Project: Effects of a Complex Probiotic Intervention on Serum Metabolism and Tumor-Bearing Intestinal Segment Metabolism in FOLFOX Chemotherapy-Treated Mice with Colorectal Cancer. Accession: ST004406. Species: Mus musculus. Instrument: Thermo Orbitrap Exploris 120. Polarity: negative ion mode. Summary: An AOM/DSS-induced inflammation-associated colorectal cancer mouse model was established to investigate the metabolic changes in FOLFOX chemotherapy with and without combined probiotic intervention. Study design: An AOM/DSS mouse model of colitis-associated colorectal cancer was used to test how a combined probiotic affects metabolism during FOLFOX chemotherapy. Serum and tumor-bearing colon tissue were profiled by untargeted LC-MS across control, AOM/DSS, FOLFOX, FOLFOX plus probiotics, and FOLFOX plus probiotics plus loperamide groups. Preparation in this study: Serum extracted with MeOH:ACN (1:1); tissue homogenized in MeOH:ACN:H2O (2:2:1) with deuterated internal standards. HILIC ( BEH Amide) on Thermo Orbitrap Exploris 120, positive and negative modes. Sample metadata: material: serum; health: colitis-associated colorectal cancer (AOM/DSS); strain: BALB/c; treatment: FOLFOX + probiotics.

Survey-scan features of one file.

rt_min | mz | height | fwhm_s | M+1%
0.24 | 679.313 | 7.4e6 | 2 | -
0.24 | 481.296 | 4.7e6 | 3 | -
0.25 | 212.001 | 6.1e8 | 3 | 9
0.25 | 574.448 | 3.3e7 | 2 | 37
0.25 | 223.027 | 2.4e7 | 3 | -
0.25 | 239.058 | 2.1e7 | 2 | -
0.25 | 588.464 | 2.0e7 | 2 | -
0.25 | 208.076 | 1.7e7 | 2 | 17
0.25 | 165.040 | 1.6e7 | 2 | -
0.25 | 303.051 | 1.5e7 | 2 | 10
0.25 | 313.077 | 1.4e7 | 2 | -
0.25 | 297.045 | 4.7e6 | 2 | -
0.25 | 302.055 | 3.7e6 | 3 | -
0.25 | 221.084 | 3.4e6 | 2 | -
0.25 | 462.965 | 2.9e6 | 2 | -
0.25 | 224.026 | 2.9e6 | 2 | -
0.25 | 240.057 | 2.9e6 | 2 | -
0.25 | 79.957 | 2.8e6 | 3 | -
0.25 | 188.001 | 2.6e6 | 3 | -
0.25 | 602.479 | 2.1e6 | 3 | -
0.25 | 241.055 | 2.0e6 | 2 | -
0.26 | 653.298 | 5.2e7 | 2 | 36
0.26 | 205.159 | 3.3e7 | 3 | -
0.26 | 602.444 | 1.2e7 | 2 | -
0.26 | 627.517 | 1.2e7 | 3 | -
0.26 | 425.162 | 1.1e7 | 3 | -
0.26 | 1010.752 | 1.1e7 | 3 | 57
0.26 | 1012.766 | 1.0e7 | 3 | 61
0.26 | 616.459 | 9.9e6 | 3 | 43
0.26 | 217.016 | 7.7e6 | 3 | -
0.26 | 655.549 | 7.0e6 | 3 | -
0.26 | 699.517 | 6.3e6 | 3 | 53
0.26 | 701.533 | 5.7e6 | 3 | -
0.26 | 795.625 | 4.9e6 | 3 | -
0.26 | 677.532 | 4.7e6 | 3 | -
0.26 | 1036.768 | 2.2e6 | 3 | -
0.27 | 158.060 | 5.4e7 | 2 | -
0.27 | 389.289 | 3.0e7 | 2 | -
0.27 | 181.991 | 2.9e7 | 2 | -
0.27 | 146.965 | 4.2e6 | 4 | -
0.27 | 233.011 | 3.1e6 | 4 | -
0.27 | 257.138 | 2.4e6 | 2 | -
0.27 | 279.994 | 2.0e6 | 2 | -
0.28 | 473.216 | 1.8e8 | 2 | -
0.28 | 239.127 | 6.1e7 | 3 | -
0.28 | 604.459 | 5.1e7 | 2 | -
0.28 | 195.138 | 4.6e7 | 2 | -
0.30 | 327.231 | 7.6e8 | 3 | -
0.30 | 303.231 | 5.5e8 | 2 | 22
0.30 | 309.278 | 6.8e7 | 2 | -
0.30 | 563.502 | 3.7e7 | 2 | -
0.30 | 561.486 | 3.4e7 | 2 | 38
0.30 | 537.486 | 2.9e7 | 2 | -
0.30 | 311.294 | 1.7e7 | 2 | -
0.30 | 367.356 | 1.4e7 | 4 | -
0.30 | 413.304 | 1.1e7 | 3 | -
0.30 | 631.470 | 1.0e7 | 3 | -
0.30 | 430.196 | 9.0e6 | 3 | -
0.30 | 297.278 | 8.9e6 | 2 | -
0.30 | 607.470 | 8.8e6 | 2 | -
0.30 | 583.470 | 7.2e6 | 2 | -
0.30 | 585.485 | 6.4e6 | 2 | 41
0.30 | 533.455 | 2.8e6 | 2 | -
0.30 | 209.117 | 2.7e6 | 2 | -
0.30 | 323.294 | 2.0e6 | 3 | -
0.31 | 279.232 | 1.1e9 | 3 | 19
0.31 | 281.247 | 1.1e9 | 3 | 19
0.31 | 283.263 | 5.7e8 | 3 | 20
0.31 | 816.572 | 5.9e7 | 2 | 49
0.31 | 844.603 | 3.9e7 | 3 | 41
0.31 | 864.571 | 3.5e7 | 2 | 50
0.31 | 818.587 | 2.8e7 | 3 | 40
0.31 | 269.247 | 2.6e7 | 3 | -
0.31 | 535.470 | 2.5e7 | 2 | 38
0.31 | 840.571 | 2.2e7 | 2 | 50
0.31 | 293.174 | 1.9e7 | 2 | -
0.31 | 868.603 | 1.8e7 | 3 | 61
0.31 | 559.470 | 1.8e7 | 2 | 45
0.31 | 842.586 | 1.3e7 | 2 | 34
0.31 | 227.200 | 1.2e7 | 3 | -
0.31 | 750.540 | 1.2e7 | 2 | 52
0.31 | 892.603 | 1.0e7 | 2 | 67
0.31 | 295.226 | 8.3e6 | 3 | -
0.31 | 776.554 | 7.4e6 | 2 | 37
0.31 | 241.216 | 7.2e6 | 3 | -
0.31 | 1040.818 | 6.7e6 | 5 | 51
0.31 | 1038.802 | 6.3e6 | 5 | -
0.31 | 747.513 | 6.2e6 | 3 | -
0.31 | 237.148 | 5.8e6 | 3 | -
0.31 | 157.123 | 5.6e6 | 3 | -
0.31 | 778.570 | 4.6e6 | 6 | 34
0.31 | 1036.788 | 4.6e6 | 2 | 49
0.31 | 1086.803 | 4.5e6 | 2 | -
0.31 | 1060.789 | 4.4e6 | 2 | 84
0.31 | 1064.818 | 4.4e6 | 5 | -
0.31 | 225.185 | 4.3e6 | 2 | -
0.31 | 1012.789 | 4.2e6 | 2 | 51
0.31 | 804.585 | 3.6e6 | 3 | -
0.31 | 199.169 | 3.5e6 | 3 | -
0.31 | 1088.818 | 3.3e6 | 5 | 70
